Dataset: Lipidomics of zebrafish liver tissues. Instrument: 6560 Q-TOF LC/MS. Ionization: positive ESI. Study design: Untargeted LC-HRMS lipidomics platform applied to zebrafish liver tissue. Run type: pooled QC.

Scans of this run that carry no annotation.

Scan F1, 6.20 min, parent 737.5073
Peak | MZ | Intensity [%]
1 | 95.0842 | 6
2 | 117.0690 | 4
3 | 184.0715 | 17
4 | 313.2704 | 8
5 | 597.4868 | 100

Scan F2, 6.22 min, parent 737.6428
Peak | MZ | Intensity [%]
1 | 86.0943 | 18
2 | 184.0737 | 100
3 | 184.2260 | 4
4 | 185.2039 | 3
5 | 597.4890 | 62
6 | 623.5096 | 4
7 | 737.6448 | 22

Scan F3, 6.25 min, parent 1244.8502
Peak | MZ | Intensity [%]
1 | 198.0878 | 13
2 | 645.4796 | 15
3 | 769.4716 | 15
4 | 770.4752 | 9
5 | 828.5504 | 100
6 | 828.6859 | 8
7 | 829.5624 | 28
8 | 830.5555 | 10
9 | 854.5661 | 53
10 | 855.5698 | 29

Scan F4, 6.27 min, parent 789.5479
Peak | MZ | Intensity [%]
1 | 133.0995 | 2
2 | 480.3060 | 2
3 | 648.5035 | 5
4 | 649.5195 | 100
5 | 746.4750 | 2

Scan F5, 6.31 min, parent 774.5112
Peak | MZ | Intensity [%]
1 | 145.9965 | 21
2 | 146.9827 | 17
3 | 184.0715 | 100
4 | 281.0526 | 23
5 | 355.0679 | 26
6 | 371.0991 | 21
7 | 416.0346 | 17
8 | 429.0876 | 18
9 | 716.5176 | 35
10 | 774.5031 | 27

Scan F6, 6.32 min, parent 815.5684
Peak | MZ | Intensity [%]
1 | 86.0947 | 28
2 | 184.0715 | 100
3 | 185.0745 | 14
4 | 385.2700 | 13
5 | 633.4720 | 16
6 | 675.5381 | 80
7 | 756.4996 | 20
8 | 758.5665 | 62
9 | 775.5951 | 16
10 | 815.5734 | 34

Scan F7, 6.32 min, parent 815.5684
Peak | MZ | Intensity [%]
1 | 570.5492 | 15
2 | 631.5117 | 7
3 | 632.5073 | 17
4 | 675.5389 | 32
5 | 724.6786 | 9
6 | 756.5067 | 21
7 | 758.5662 | 67
8 | 775.5895 | 25
9 | 780.5417 | 12
10 | 815.5729 | 100

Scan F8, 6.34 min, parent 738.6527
Peak | MZ | Intensity [%]
1 | 86.0957 | 10
2 | 120.9664 | 10
3 | 164.0081 | 20
4 | 184.0729 | 100
5 | 185.0772 | 12
6 | 258.2325 | 12
7 | 575.5065 | 11
8 | 597.4861 | 21
9 | 680.5067 | 11
10 | 738.6495 | 17

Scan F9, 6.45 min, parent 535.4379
Peak | MZ | Intensity [%]
1 | 147.0643 | 66
2 | 221.0841 | 54
3 | 230.9546 | 25
4 | 247.1295 | 33
5 | 281.0524 | 100
6 | 282.0500 | 20
7 | 326.9645 | 27
8 | 399.0110 | 15
9 | 415.0312 | 28
10 | 535.4317 | 35

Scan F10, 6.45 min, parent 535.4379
Peak | MZ | Intensity [%]
1 | 221.0864 | 48
2 | 251.2011 | 17
3 | 281.0497 | 100
4 | 295.1011 | 8
5 | 326.3082 | 5
6 | 405.3012 | 5
7 | 415.0323 | 10
8 | 503.1044 | 43
9 | 519.1378 | 20
10 | 535.4318 | 54

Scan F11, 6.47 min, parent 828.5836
Peak | MZ | Intensity [%]
1 | 86.0985 | 23
2 | 184.0716 | 98
3 | 498.9346 | 7
4 | 645.4944 | 12
5 | 711.4759 | 11
6 | 769.4763 | 73
7 | 770.5120 | 14
8 | 782.5667 | 9
9 | 798.6011 | 9
10 | 828.5930 | 100

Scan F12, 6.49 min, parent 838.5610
Peak | MZ | Intensity [%]
1 | 86.0949 | 28
2 | 146.9793 | 9
3 | 184.0721 | 48
4 | 185.0782 | 19
5 | 186.0800 | 16
6 | 573.4937 | 15
7 | 653.5367 | 8
8 | 697.4753 | 24
9 | 756.5504 | 100
10 | 757.5491 | 18

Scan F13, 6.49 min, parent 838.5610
Peak | MZ | Intensity [%]
1 | 184.0748 | 13
2 | 185.0772 | 36
3 | 281.1774 | 16
4 | 282.0469 | 23
5 | 344.0250 | 33
6 | 357.0592 | 20
7 | 653.5484 | 18
8 | 756.5493 | 84
9 | 757.5585 | 20
10 | 838.5514 | 100

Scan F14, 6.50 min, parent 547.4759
Peak | MZ | Intensity [%]
1 | 83.0829 | 26
2 | 85.0273 | 28
3 | 99.0776 | 16
4 | 165.0482 | 24
5 | 228.2009 | 18
6 | 264.2682 | 100
7 | 265.2706 | 77
8 | 283.2794 | 68
9 | 351.1522 | 19
10 | 547.4828 | 51

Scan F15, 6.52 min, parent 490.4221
Peak | MZ | Intensity [%]
1 | 87.0439 | 4
2 | 147.0792 | 16
3 | 153.0889 | 59
4 | 207.1020 | 100
5 | 413.3814 | 15
6 | 453.2300 | 22
7 | 473.3966 | 21

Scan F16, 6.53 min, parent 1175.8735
Peak | MZ | Intensity [%]
1 | 86.0975 | 9
2 | 503.0564 | 17
3 | 543.1045 | 9
4 | 750.5186 | 10
5 | 782.5644 | 100
6 | 783.5697 | 80
7 | 808.5875 | 32
8 | 809.5062 | 13
9 | 809.5867 | 33
10 | 1038.2162 | 12

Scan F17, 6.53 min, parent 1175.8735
Peak | MZ | Intensity [%]
1 | 543.1152 | 9
2 | 625.5078 | 5
3 | 723.5046 | 6
4 | 756.5516 | 10
5 | 782.5618 | 100
6 | 783.5694 | 38
7 | 784.5695 | 12
8 | 808.5847 | 39
9 | 809.5862 | 22
10 | 1175.8680 | 20

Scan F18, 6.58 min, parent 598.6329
Peak | MZ | Intensity [%]
1 | 133.0847 | 23
2 | 182.1183 | 37
3 | 283.0478 | 15
4 | 338.2756 | 4
5 | 358.0680 | 16
6 | 429.2289 | 18
7 | 431.0838 | 17
8 | 598.6285 | 100

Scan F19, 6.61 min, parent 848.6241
Peak | MZ | Intensity [%]
1 | 184.0721 | 100
2 | 281.0512 | 16
3 | 297.0822 | 13
4 | 341.0193 | 14
5 | 355.0696 | 39
6 | 356.0683 | 11
7 | 371.1010 | 59
8 | 372.0994 | 12
9 | 429.0884 | 15
10 | 848.6178 | 38

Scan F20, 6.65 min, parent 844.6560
Peak | MZ | Intensity [%]
1 | 144.1095 | 23
2 | 184.0727 | 75
3 | 355.0662 | 17
4 | 537.3288 | 27
5 | 762.4983 | 18
6 | 784.5646 | 21
7 | 785.5480 | 71
8 | 786.6016 | 100
9 | 787.6022 | 18
10 | 836.5163 | 16

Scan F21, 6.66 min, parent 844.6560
Peak | MZ | Intensity [%]
1 | 223.0610 | 13
2 | 228.9830 | 15
3 | 281.0493 | 13
4 | 314.2300 | 12
5 | 433.0237 | 11
6 | 533.3831 | 21
7 | 782.5265 | 12
8 | 783.5621 | 11
9 | 785.5184 | 12
10 | 786.5999 | 100

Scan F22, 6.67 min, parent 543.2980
Peak | MZ | Intensity [%]
1 | 209.0815 | 13
2 | 418.2079 | 7
3 | 525.5027 | 6
4 | 543.2925 | 100

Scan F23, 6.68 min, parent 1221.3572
Peak | MZ | Intensity [%]
1 | 281.0508 | 35
2 | 355.0696 | 100
3 | 356.0709 | 37
4 | 371.1015 | 96
5 | 372.1016 | 39
6 | 429.0883 | 71
7 | 430.0891 | 34
8 | 445.1204 | 49
9 | 446.1202 | 30
10 | 503.1060 | 26

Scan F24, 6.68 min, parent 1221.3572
Peak | MZ | Intensity [%]
1 | 355.0698 | 86
2 | 356.0698 | 47
3 | 371.1012 | 100
4 | 372.1019 | 49
5 | 429.0889 | 79
6 | 430.0882 | 37
7 | 445.1198 | 55
8 | 446.1228 | 28
9 | 503.1074 | 35
10 | 1186.3070 | 55

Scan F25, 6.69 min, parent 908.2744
Peak | MZ | Intensity [%]
1 | 100.1114 | 33
2 | 207.0315 | 31
3 | 223.0665 | 31
4 | 281.0511 | 87
5 | 355.0693 | 100
6 | 371.1021 | 61
7 | 372.1015 | 50
8 | 400.0027 | 28
9 | 429.0880 | 59
10 | 445.1294 | 47

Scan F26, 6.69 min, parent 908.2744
Peak | MZ | Intensity [%]
1 | 281.0508 | 32
2 | 282.0520 | 23
3 | 355.0728 | 41
4 | 361.2098 | 15
5 | 371.1013 | 100
6 | 445.1169 | 22
7 | 446.1213 | 53
8 | 519.1400 | 13
9 | 782.5686 | 13
10 | 908.2665 | 27

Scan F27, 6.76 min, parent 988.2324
Peak | MZ | Intensity [%]
1 | 203.1062 | 100
2 | 283.0478 | 100
3 | 313.2369 | 77
4 | 356.0671 | 62
5 | 357.0684 | 77
6 | 358.0637 | 99
7 | 373.0971 | 59
8 | 448.1148 | 65
9 | 607.4864 | 63
10 | 811.5948 | 94

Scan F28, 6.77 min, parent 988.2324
Peak | MZ | Intensity [%]
1 | 343.0151 | 38
2 | 357.0629 | 56
3 | 364.7336 | 39
4 | 372.1005 | 25
5 | 373.0940 | 100
6 | 374.1001 | 36
7 | 504.1070 | 20
8 | 507.0940 | 34
9 | 523.1326 | 25
10 | 810.6034 | 41

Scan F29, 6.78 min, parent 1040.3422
Peak | MZ | Intensity [%]
1 | 147.0642 | 29
2 | 221.0815 | 29
3 | 281.0508 | 49
4 | 282.0453 | 23
5 | 355.0706 | 100
6 | 356.0717 | 22
7 | 371.0997 | 82
8 | 429.0896 | 63
9 | 445.1204 | 30
10 | 503.1076 | 32

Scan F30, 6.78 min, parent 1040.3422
Peak | MZ | Intensity [%]
1 | 281.0509 | 48
2 | 355.0714 | 73
3 | 369.1252 | 20
4 | 371.1001 | 70
5 | 429.0865 | 100
6 | 430.0890 | 30
7 | 445.1168 | 36
8 | 503.1088 | 59
9 | 667.1610 | 14
10 | 1040.3303 | 41

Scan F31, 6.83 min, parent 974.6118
Peak | MZ | Intensity [%]
1 | 207.0699 | 7
2 | 298.3401 | 8
3 | 342.0103 | 10
4 | 415.0362 | 12
5 | 668.5365 | 8
6 | 810.5936 | 100
7 | 811.6088 | 23
8 | 812.5920 | 7
9 | 858.5771 | 7
10 | 893.9515 | 7

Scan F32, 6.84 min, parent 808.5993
Peak | MZ | Intensity [%]
1 | 86.0951 | 26
2 | 89.0599 | 17
3 | 146.9787 | 8
4 | 184.0730 | 100
5 | 191.1810 | 18
6 | 449.8940 | 11
7 | 563.0422 | 11
8 | 667.5658 | 10
9 | 749.5023 | 34
10 | 749.5639 | 15

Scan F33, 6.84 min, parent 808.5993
Peak | MZ | Intensity [%]
1 | 184.0708 | 100
2 | 431.1602 | 34
3 | 467.2433 | 16
4 | 626.5684 | 30

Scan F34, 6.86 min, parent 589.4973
Peak | MZ | Intensity [%]
1 | 123.1157 | 100
2 | 159.0390 | 37
3 | 265.2462 | 19
4 | 329.2443 | 12
5 | 529.8837 | 44

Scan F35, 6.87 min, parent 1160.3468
Peak | MZ | Intensity [%]
1 | 73.0462 | 26
2 | 237.0776 | 28
3 | 281.0536 | 38
4 | 341.0143 | 26
5 | 355.0687 | 60
6 | 371.0469 | 19
7 | 371.1014 | 100
8 | 429.0844 | 58
9 | 445.1181 | 63
10 | 1160.3317 | 15

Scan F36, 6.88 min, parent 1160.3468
Peak | MZ | Intensity [%]
1 | 60.0560 | 19
2 | 207.0357 | 16
3 | 355.0703 | 100
4 | 371.1009 | 75
5 | 372.1054 | 20
6 | 429.0854 | 38
7 | 503.1068 | 51
8 | 1040.3893 | 41
9 | 1111.2872 | 40
10 | 1160.3341 | 81

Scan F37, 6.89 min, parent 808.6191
Peak | MZ | Intensity [%]
1 | 137.0562 | 15
2 | 146.9794 | 18
3 | 171.1196 | 11
4 | 184.0725 | 87
5 | 268.8433 | 11
6 | 387.2847 | 10
7 | 628.6016 | 11
8 | 636.0016 | 12
9 | 749.5046 | 39
10 | 808.6309 | 100

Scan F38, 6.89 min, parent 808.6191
Peak | MZ | Intensity [%]
1 | 82.9460 | 33
2 | 89.0568 | 100
3 | 281.0509 | 25
4 | 610.5762 | 11
5 | 623.4951 | 29
6 | 667.5672 | 43
7 | 747.7116 | 11

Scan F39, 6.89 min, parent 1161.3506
Peak | MZ | Intensity [%]
1 | 281.0484 | 23
2 | 355.0701 | 100
3 | 356.0668 | 40
4 | 371.1004 | 59
5 | 372.0987 | 25
6 | 429.0878 | 73
7 | 430.0932 | 58
8 | 445.1170 | 82
9 | 503.1084 | 25
10 | 592.4958 | 31

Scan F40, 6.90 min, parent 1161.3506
Peak | MZ | Intensity [%]
1 | 207.0288 | 23
2 | 221.0824 | 24
3 | 355.0706 | 60
4 | 356.0699 | 31
5 | 371.0977 | 53
6 | 372.1025 | 45
7 | 430.0897 | 47
8 | 811.5815 | 26
9 | 1112.2780 | 39
10 | 1161.3345 | 100

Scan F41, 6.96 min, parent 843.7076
Peak | MZ | Intensity [%]
1 | 184.0705 | 29
2 | 319.3014 | 50
3 | 424.3330 | 17
4 | 481.3949 | 35
5 | 496.3949 | 25
6 | 510.4096 | 100
7 | 643.5226 | 52
8 | 760.6453 | 54
9 | 785.5358 | 33
10 | 792.6725 | 88

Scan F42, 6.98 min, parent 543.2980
Peak | MZ | Intensity [%]
1 | 109.0990 | 14
2 | 283.2612 | 11
3 | 294.9497 | 4
4 | 302.0798 | 6
5 | 313.2363 | 9
6 | 352.2798 | 3
7 | 543.2953 | 100

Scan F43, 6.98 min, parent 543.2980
Peak | MZ | Intensity [%]
1 | 89.0055 | 19
2 | 105.0709 | 100
3 | 135.0904 | 63
4 | 295.1068 | 44
5 | 342.0145 | 22
6 | 438.9232 | 10
7 | 459.0441 | 14

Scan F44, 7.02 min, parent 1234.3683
Peak | MZ | Intensity [%]
1 | 121.0505 | 20
2 | 221.0847 | 22
3 | 237.0797 | 31
4 | 281.0528 | 36
5 | 341.0236 | 39
6 | 355.0690 | 100
7 | 371.1001 | 59
8 | 429.0863 | 51
9 | 430.0919 | 45
10 | 445.1185 | 42

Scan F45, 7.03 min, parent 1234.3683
Peak | MZ | Intensity [%]
1 | 221.0837 | 30
2 | 355.0674 | 41
3 | 371.0986 | 100
4 | 415.0401 | 50
5 | 445.1192 | 89
6 | 446.1277 | 38
7 | 503.1121 | 55
8 | 815.2065 | 34
9 | 1156.1838 | 37
10 | 1189.6855 | 37

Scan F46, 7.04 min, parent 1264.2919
Peak | MZ | Intensity [%]
1 | 76.0724 | 23
2 | 281.0472 | 26
3 | 341.0144 | 31
4 | 355.0648 | 100
5 | 371.1023 | 87
6 | 429.0856 | 46
7 | 445.1197 | 46
8 | 503.1001 | 33
9 | 563.0766 | 23
10 | 773.1662 | 23

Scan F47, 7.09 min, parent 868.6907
Peak | MZ | Intensity [%]
1 | 496.7996 | 13
2 | 563.0701 | 13
3 | 620.5277 | 8
4 | 750.5751 | 6
5 | 810.6428 | 17
6 | 811.5988 | 7
7 | 868.6808 | 100

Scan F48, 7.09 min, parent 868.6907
Peak | MZ | Intensity [%]
1 | 184.0760 | 16
2 | 304.8235 | 13
3 | 809.6428 | 8
4 | 846.6412 | 6
5 | 868.6818 | 100

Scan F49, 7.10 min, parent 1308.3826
Peak | MZ | Intensity [%]
1 | 121.0501 | 36
2 | 223.0701 | 49
3 | 237.0761 | 48
4 | 355.0692 | 100
5 | 416.0369 | 24
6 | 429.0888 | 72
7 | 445.1227 | 32
8 | 447.0819 | 33
9 | 503.1085 | 25
10 | 864.1308 | 38

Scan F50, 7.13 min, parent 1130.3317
Peak | MZ | Intensity [%]
1 | 221.0853 | 10
2 | 267.0003 | 19
3 | 281.0493 | 18
4 | 341.9908 | 14
5 | 355.0710 | 40
6 | 356.0717 | 11
7 | 371.0996 | 100
8 | 429.0895 | 53
9 | 445.1189 | 32
10 | 867.6071 | 10

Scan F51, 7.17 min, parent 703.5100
Peak | MZ | Intensity [%]
1 | 80.9477 | 100
2 | 89.0583 | 39
3 | 104.9904 | 17
4 | 117.0903 | 10
5 | 281.0531 | 8
6 | 294.9456 | 8
7 | 432.0928 | 11
8 | 619.5325 | 5
9 | 621.5270 | 9
10 | 645.5469 | 35

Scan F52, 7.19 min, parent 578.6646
Peak | MZ | Intensity [%]
1 | 83.0477 | 16
2 | 95.0875 | 39
3 | 249.1325 | 21
4 | 281.0462 | 35
5 | 355.0667 | 26
6 | 357.1474 | 33
7 | 542.3223 | 26
8 | 562.1974 | 27
9 | 563.0772 | 14
10 | 578.6591 | 100

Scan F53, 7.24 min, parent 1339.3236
Peak | MZ | Intensity [%]
1 | 281.0497 | 44
2 | 355.0686 | 100
3 | 356.0706 | 51
4 | 370.1254 | 33
5 | 371.0992 | 89
6 | 372.0988 | 47
7 | 429.0893 | 75
8 | 430.0897 | 67
9 | 445.1159 | 33
10 | 503.1044 | 41

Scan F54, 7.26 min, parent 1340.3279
Peak | MZ | Intensity [%]
1 | 147.0611 | 33
2 | 221.0856 | 40
3 | 281.0504 | 44
4 | 297.0778 | 37
5 | 355.0693 | 100
6 | 370.1201 | 33
7 | 371.0997 | 48
8 | 430.0853 | 59
9 | 431.0897 | 33
10 | 445.1171 | 83

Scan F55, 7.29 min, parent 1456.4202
Peak | MZ | Intensity [%]
1 | 61.0115 | 27
2 | 121.0506 | 38
3 | 122.0533 | 37
4 | 237.0759 | 26
5 | 281.0566 | 32
6 | 282.0539 | 18
7 | 355.0721 | 100
8 | 371.0997 | 26
9 | 429.0868 | 84
10 | 445.1190 | 22

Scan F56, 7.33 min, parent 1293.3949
Peak | MZ | Intensity [%]
1 | 73.0454 | 16
2 | 281.0529 | 19
3 | 355.0673 | 67
4 | 356.0674 | 20
5 | 371.0996 | 100
6 | 372.1033 | 34
7 | 429.0883 | 51
8 | 430.0898 | 25
9 | 445.1169 | 45
10 | 446.1206 | 21

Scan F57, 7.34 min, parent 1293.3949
Peak | MZ | Intensity [%]
1 | 73.0452 | 20
2 | 281.0501 | 32
3 | 341.0159 | 16
4 | 355.0691 | 54
5 | 371.1011 | 100
6 | 372.1019 | 31
7 | 373.0952 | 22
8 | 429.0871 | 20
9 | 445.1202 | 39
10 | 446.1225 | 30

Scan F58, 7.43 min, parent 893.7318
Peak | MZ | Intensity [%]
1 | 143.0881 | 21
2 | 285.2147 | 88
3 | 341.0089 | 57
4 | 429.0902 | 100
5 | 520.8515 | 48
6 | 576.5039 | 9
7 | 611.4597 | 31
8 | 836.5067 | 51

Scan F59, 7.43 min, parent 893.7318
Peak | MZ | Intensity [%]
1 | 177.1127 | 55
2 | 224.0648 | 100
3 | 357.0719 | 57
4 | 358.0744 | 45
5 | 360.0672 | 71
6 | 383.1024 | 61
7 | 596.4785 | 42
8 | 638.0861 | 60
9 | 858.7592 | 65
10 | 877.5022 | 38

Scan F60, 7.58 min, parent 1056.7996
Peak | MZ | Intensity [%]
1 | 281.0535 | 19
2 | 342.0105 | 25
3 | 355.0701 | 100
4 | 356.0706 | 40
5 | 371.0990 | 14
6 | 372.0993 | 24
7 | 429.0885 | 52
8 | 430.0925 | 12
9 | 431.0804 | 11
10 | 654.1168 | 8

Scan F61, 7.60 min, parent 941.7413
Peak | MZ | Intensity [%]
1 | 213.1644 | 43
2 | 239.8695 | 32
3 | 311.2350 | 28
4 | 313.2736 | 41
5 | 433.3253 | 27
6 | 509.3593 | 33
7 | 547.4506 | 37
8 | 597.4871 | 100
9 | 623.4998 | 34
10 | 715.1027 | 60

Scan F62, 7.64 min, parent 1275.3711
Peak | MZ | Intensity [%]
1 | 207.0359 | 21
2 | 221.0846 | 53
3 | 281.0510 | 55
4 | 295.1046 | 26
5 | 355.0697 | 100
6 | 369.1195 | 11
7 | 415.0408 | 11
8 | 429.0890 | 74
9 | 503.1085 | 78
10 | 651.1498 | 10

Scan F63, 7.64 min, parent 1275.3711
Peak | MZ | Intensity [%]
1 | 147.0637 | 9
2 | 221.0846 | 37
3 | 281.0512 | 62
4 | 281.0848 | 9
5 | 295.1028 | 8
6 | 355.0729 | 66
7 | 429.0884 | 100
8 | 503.1063 | 95
9 | 577.1260 | 28
10 | 1158.1100 | 9

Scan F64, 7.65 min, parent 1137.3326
Peak | MZ | Intensity [%]
1 | 73.0469 | 14
2 | 281.0500 | 14
3 | 297.0803 | 10
4 | 341.0150 | 19
5 | 355.0700 | 92
6 | 371.1007 | 100
7 | 372.1021 | 18
8 | 415.0352 | 10
9 | 429.0888 | 39
10 | 445.1199 | 33

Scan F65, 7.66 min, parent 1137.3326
Peak | MZ | Intensity [%]
1 | 221.0837 | 23
2 | 281.0515 | 21
3 | 297.0830 | 14
4 | 341.0147 | 17
5 | 355.0685 | 37
6 | 356.0698 | 23
7 | 371.1013 | 100
8 | 372.1005 | 15
9 | 445.1182 | 65
10 | 503.1080 | 19

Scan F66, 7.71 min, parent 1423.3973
Peak | MZ | Intensity [%]
1 | 147.0672 | 14
2 | 221.0845 | 51
3 | 281.0517 | 59
4 | 295.1016 | 16
5 | 341.0136 | 12
6 | 355.0712 | 100
7 | 369.1219 | 27
8 | 429.0870 | 80
9 | 503.1092 | 31
10 | 577.1194 | 14

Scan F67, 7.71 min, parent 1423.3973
Peak | MZ | Intensity [%]
1 | 221.0858 | 40
2 | 281.0518 | 31
3 | 282.6945 | 6
4 | 295.1017 | 42
5 | 341.0158 | 35
6 | 355.0699 | 92
7 | 355.0992 | 12
8 | 429.0878 | 100
9 | 503.1141 | 23
10 | 577.1130 | 15

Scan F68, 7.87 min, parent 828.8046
Peak | MZ | Intensity [%]
1 | 81.0678 | 3
2 | 130.1608 | 3
3 | 133.0844 | 6
4 | 346.3296 | 4
5 | 523.4705 | 29
6 | 569.5392 | 19
7 | 570.5440 | 100

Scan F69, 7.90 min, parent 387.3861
Peak | MZ | Intensity [%]
1 | 91.0537 | 100
2 | 92.0579 | 5
3 | 296.3319 | 56

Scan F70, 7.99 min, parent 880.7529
Peak | MZ | Intensity [%]
1 | 121.1020 | 100
2 | 577.5095 | 22
3 | 578.5089 | 25
4 | 579.5206 | 51
5 | 580.5288 | 18
6 | 581.5319 | 44
7 | 604.5357 | 27
8 | 606.5374 | 18
9 | 607.5567 | 33
10 | 880.7498 | 38

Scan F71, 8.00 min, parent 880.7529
Peak | MZ | Intensity [%]
1 | 218.1174 | 85
2 | 579.5228 | 41
3 | 581.5379 | 26
4 | 604.5307 | 41
5 | 605.5379 | 100
6 | 607.5565 | 26
7 | 880.7543 | 50

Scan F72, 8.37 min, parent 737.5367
Peak | MZ | Intensity [%]
1 | 76.0754 | 100
2 | 296.1467 | 8
3 | 337.1410 | 15
4 | 664.4531 | 11
5 | 701.6965 | 9

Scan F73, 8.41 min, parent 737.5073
Peak | MZ | Intensity [%]
1 | 75.0588 | 38
2 | 76.0756 | 100
3 | 161.0467 | 27
4 | 186.0706 | 50
5 | 737.5079 | 49

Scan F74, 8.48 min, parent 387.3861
Peak | MZ | Intensity [%]
1 | 91.0543 | 100
2 | 136.1085 | 2
3 | 296.3300 | 58

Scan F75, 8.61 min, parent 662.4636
Peak | MZ | Intensity [%]
1 | 89.0581 | 5
2 | 251.0425 | 3
3 | 251.1604 | 7
4 | 327.0752 | 2
5 | 412.0326 | 10
6 | 439.2012 | 8
7 | 495.2668 | 63
8 | 551.3296 | 100
9 | 607.3906 | 79

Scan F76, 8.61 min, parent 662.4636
Peak | MZ | Intensity [%]
1 | 193.1933 | 5
2 | 383.1414 | 6
3 | 494.8191 | 8
4 | 495.2643 | 9
5 | 551.2569 | 5
6 | 551.3258 | 31
7 | 607.3912 | 100

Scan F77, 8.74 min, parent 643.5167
Peak | MZ | Intensity [%]
1 | 89.0586 | 100
2 | 133.0848 | 68
3 | 177.1105 | 71
4 | 523.9017 | 6
5 | 626.3126 | 5

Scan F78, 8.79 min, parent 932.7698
Peak | MZ | Intensity [%]
1 | 270.3156 | 100
2 | 527.5585 | 19
3 | 601.2914 | 5
4 | 633.5755 | 4
5 | 932.7596 | 21

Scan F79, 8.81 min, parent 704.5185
Peak | MZ | Intensity [%]
1 | 89.0059 | 38
2 | 89.0615 | 100
3 | 133.0642 | 55
4 | 133.0866 | 23
5 | 309.1938 | 78
6 | 397.2373 | 40
7 | 413.3398 | 82
8 | 687.4940 | 25

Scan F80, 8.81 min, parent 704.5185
Peak | MZ | Intensity [%]
1 | 89.0598 | 42
2 | 199.2049 | 14
3 | 223.0613 | 31
4 | 269.2071 | 11
5 | 687.4994 | 33
6 | 687.5970 | 26
7 | 704.5183 | 100

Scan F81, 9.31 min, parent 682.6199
Peak | MZ | Intensity [%]
1 | 73.0264 | 11
2 | 89.0052 | 17
3 | 89.0594 | 15
4 | 115.0200 | 59
5 | 143.0160 | 100
6 | 161.0282 | 5
7 | 413.3139 | 4
8 | 445.8694 | 6

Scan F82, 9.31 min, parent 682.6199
Peak | MZ | Intensity [%]
1 | 73.0274 | 3
2 | 76.0749 | 6
3 | 115.0195 | 11
4 | 143.0162 | 100
5 | 161.0249 | 4
6 | 300.3491 | 8
7 | 343.1336 | 6
8 | 350.2178 | 2
9 | 413.3087 | 78
10 | 655.2129 | 8

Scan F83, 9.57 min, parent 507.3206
Peak | MZ | Intensity [%]
1 | 73.0640 | 68
2 | 135.0770 | 20
3 | 209.1174 | 61
4 | 251.1645 | 100
5 | 281.1781 | 39
6 | 326.3721 | 22
7 | 347.1705 | 16
8 | 417.2172 | 11
9 | 449.2527 | 10
10 | 507.3132 | 16

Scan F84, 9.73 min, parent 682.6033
Peak | MZ | Intensity [%]
1 | 71.0858 | 10
2 | 83.0834 | 22
3 | 89.0065 | 28
4 | 115.0213 | 100
5 | 143.0162 | 84
6 | 161.0238 | 10
7 | 298.3459 | 6
8 | 375.3763 | 11
9 | 413.3079 | 13
10 | 431.3153 | 20

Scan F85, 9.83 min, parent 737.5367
Peak | MZ | Intensity [%]
1 | 76.0744 | 100

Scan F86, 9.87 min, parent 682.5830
Peak | MZ | Intensity [%]
1 | 61.0087 | 19
2 | 115.0211 | 36
3 | 143.0162 | 100
4 | 143.0551 | 7
5 | 233.1724 | 7
6 | 255.1627 | 5
7 | 283.1326 | 7
8 | 413.3087 | 21
9 | 470.2391 | 4
10 | 630.5103 | 5

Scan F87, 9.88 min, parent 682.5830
Peak | MZ | Intensity [%]
1 | 105.0007 | 10
2 | 115.0206 | 23
3 | 143.0163 | 47
4 | 161.0271 | 14
5 | 371.1525 | 4
6 | 413.3051 | 100
7 | 431.3171 | 10
8 | 626.4753 | 4
9 | 665.1779 | 9
10 | 665.4554 | 8

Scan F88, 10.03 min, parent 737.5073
Peak | MZ | Intensity [%]
1 | 74.0973 | 14
2 | 75.0526 | 14
3 | 76.0744 | 100
4 | 487.2320 | 2
5 | 623.4660 | 5

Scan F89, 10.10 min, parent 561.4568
Peak | MZ | Intensity [%]
1 | 71.0874 | 58
2 | 207.0976 | 100

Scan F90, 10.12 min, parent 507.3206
Peak | MZ | Intensity [%]
1 | 60.0638 | 11
2 | 110.1021 | 10
3 | 131.0861 | 2
4 | 209.1143 | 22
5 | 251.1645 | 100
6 | 281.1733 | 34
7 | 490.2204 | 8
8 | 507.3191 | 17

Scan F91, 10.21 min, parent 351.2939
Peak | MZ | Intensity [%]
1 | 71.0854 | 7
2 | 85.1012 | 44
3 | 89.0600 | 100
4 | 293.0831 | 14

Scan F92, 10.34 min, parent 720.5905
Peak | MZ | Intensity [%]
1 | 96.0878 | 13
2 | 259.1558 | 6
3 | 298.3517 | 8
4 | 397.2733 | 100
5 | 415.1731 | 12
6 | 415.8325 | 6
7 | 471.2417 | 10
8 | 493.2544 | 11
9 | 702.7090 | 16

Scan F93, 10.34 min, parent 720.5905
Peak | MZ | Intensity [%]
1 | 101.0983 | 23
2 | 120.9945 | 37
3 | 135.0785 | 24
4 | 215.1279 | 21
5 | 255.1710 | 18
6 | 397.2738 | 100
7 | 405.3369 | 17
8 | 471.2348 | 19
9 | 610.3525 | 20
10 | 702.4596 | 27

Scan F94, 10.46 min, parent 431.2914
Peak | MZ | Intensity [%]
1 | 73.0673 | 8
2 | 85.0996 | 3
3 | 91.0730 | 10
4 | 133.0855 | 48
5 | 175.1105 | 100
6 | 191.1061 | 9
7 | 229.0771 | 7
8 | 307.1685 | 4
9 | 353.1545 | 7
10 | 415.2557 | 24

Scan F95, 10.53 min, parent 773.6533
Peak | MZ | Intensity [%]
1 | 76.0767 | 100
2 | 113.9553 | 9
3 | 191.1076 | 23
4 | 455.3415 | 19
5 | 534.5251 | 13
6 | 585.4514 | 11
7 | 628.5197 | 16
8 | 645.3088 | 18

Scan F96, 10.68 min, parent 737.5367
Peak | MZ | Intensity [%]
1 | 76.0750 | 100
2 | 227.0767 | 7
3 | 229.0768 | 7
4 | 552.7843 | 11

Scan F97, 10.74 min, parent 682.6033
Peak | MZ | Intensity [%]
1 | 69.0692 | 6
2 | 89.0023 | 6
3 | 115.0215 | 34
4 | 133.0640 | 6
5 | 143.0151 | 99
6 | 161.0255 | 18
7 | 177.1143 | 10
8 | 285.1257 | 15
9 | 357.1510 | 6
10 | 413.3099 | 100

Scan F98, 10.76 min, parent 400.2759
Peak | MZ | Intensity [%]
1 | 69.0319 | 95
2 | 93.0717 | 40
3 | 147.0806 | 32
4 | 297.2980 | 100

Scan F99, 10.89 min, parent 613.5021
Peak | MZ | Intensity [%]
1 | 89.0605 | 30
2 | 155.0694 | 46
3 | 183.1002 | 42
4 | 301.1470 | 20
5 | 372.1038 | 18
6 | 386.1972 | 17
7 | 415.2503 | 100
8 | 613.4985 | 5

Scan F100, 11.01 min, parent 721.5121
Peak | MZ | Intensity [%]
1 | 100.1131 | 27
2 | 283.2681 | 10
3 | 347.2898 | 10
4 | 397.2739 | 100
5 | 415.8367 | 8
6 | 471.2302 | 11
7 | 721.5098 | 18

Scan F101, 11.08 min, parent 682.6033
Peak | MZ | Intensity [%]
1 | 89.0058 | 58
2 | 115.0207 | 40
3 | 115.0719 | 2
4 | 143.0157 | 100
5 | 357.1402 | 8
6 | 448.9082 | 2

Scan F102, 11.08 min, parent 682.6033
Peak | MZ | Intensity [%]
1 | 89.0036 | 26
2 | 99.1150 | 16
3 | 115.0201 | 27
4 | 143.0153 | 88
5 | 161.0236 | 10
6 | 240.1508 | 12
7 | 298.3462 | 10
8 | 413.3060 | 100

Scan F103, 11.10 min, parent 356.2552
Peak | MZ | Intensity [%]
1 | 114.0568 | 37
2 | 338.3542 | 32
3 | 339.1977 | 100

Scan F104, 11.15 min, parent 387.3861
Peak | MZ | Intensity [%]
1 | 89.0583 | 4
2 | 91.0540 | 100
3 | 296.3314 | 83

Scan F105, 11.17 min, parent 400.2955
Peak | MZ | Intensity [%]
1 | 76.0775 | 97
2 | 81.0681 | 91
3 | 141.0159 | 100

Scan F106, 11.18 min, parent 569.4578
Peak | MZ | Intensity [%]
1 | 89.0618 | 26
2 | 101.1140 | 63
3 | 135.0808 | 18
4 | 155.1064 | 15
5 | 191.1414 | 25
6 | 203.1259 | 22
7 | 297.1348 | 33
8 | 316.2970 | 24
9 | 371.2289 | 100
10 | 553.4182 | 15

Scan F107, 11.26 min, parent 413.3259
Peak | MZ | Intensity [%]
1 | 73.0289 | 3
2 | 88.1102 | 15
3 | 135.0796 | 12
4 | 167.0277 | 9
5 | 233.0821 | 20
6 | 413.3246 | 100

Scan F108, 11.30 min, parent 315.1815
Peak | MZ | Intensity [%]
1 | 91.0561 | 58
2 | 297.2611 | 16
3 | 297.3344 | 100

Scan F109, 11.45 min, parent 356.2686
Peak | MZ | Intensity [%]
1 | 128.9382 | 35
2 | 209.1136 | 14
3 | 339.2018 | 100

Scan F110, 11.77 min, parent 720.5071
Peak | MZ | Intensity [%]
1 | 230.0827 | 90
2 | 397.2734 | 100
3 | 471.2335 | 54
4 | 489.3044 | 22

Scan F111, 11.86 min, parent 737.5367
Peak | MZ | Intensity [%]
1 | 74.0946 | 11
2 | 76.0756 | 100
3 | 298.3473 | 14
4 | 488.1497 | 11
5 | 585.2858 | 12
6 | 623.5095 | 7
7 | 663.4484 | 14

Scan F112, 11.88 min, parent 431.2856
Peak | MZ | Intensity [%]
1 | 147.1148 | 14
2 | 175.1126 | 100
3 | 191.1079 | 22
4 | 281.1720 | 15
5 | 307.1693 | 4
6 | 323.1680 | 10
7 | 397.2311 | 17

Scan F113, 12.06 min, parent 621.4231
Peak | MZ | Intensity [%]
1 | 542.9142 | 32
2 | 621.4242 | 100

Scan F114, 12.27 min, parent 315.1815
Peak | MZ | Intensity [%]
1 | 62.0607 | 27
2 | 95.0488 | 90
3 | 121.1021 | 40
4 | 315.1843 | 100

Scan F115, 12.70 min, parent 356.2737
Peak | MZ | Intensity [%]
1 | 74.0954 | 100
2 | 135.1126 | 17
3 | 143.0509 | 40
4 | 149.0937 | 8

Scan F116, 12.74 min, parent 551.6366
Peak | MZ | Intensity [%]
1 | 107.0470 | 16
2 | 113.0601 | 40
3 | 121.0512 | 22
4 | 281.1782 | 52
5 | 551.6327 | 100

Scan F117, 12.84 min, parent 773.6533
Peak | MZ | Intensity [%]
1 | 76.0750 | 100
2 | 101.0560 | 8
3 | 169.1199 | 10
4 | 427.1978 | 27
5 | 598.4833 | 14
6 | 679.3200 | 5

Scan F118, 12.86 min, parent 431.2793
Peak | MZ | Intensity [%]
1 | 73.0647 | 46
2 | 175.1106 | 100
3 | 246.9871 | 28
4 | 415.2479 | 7
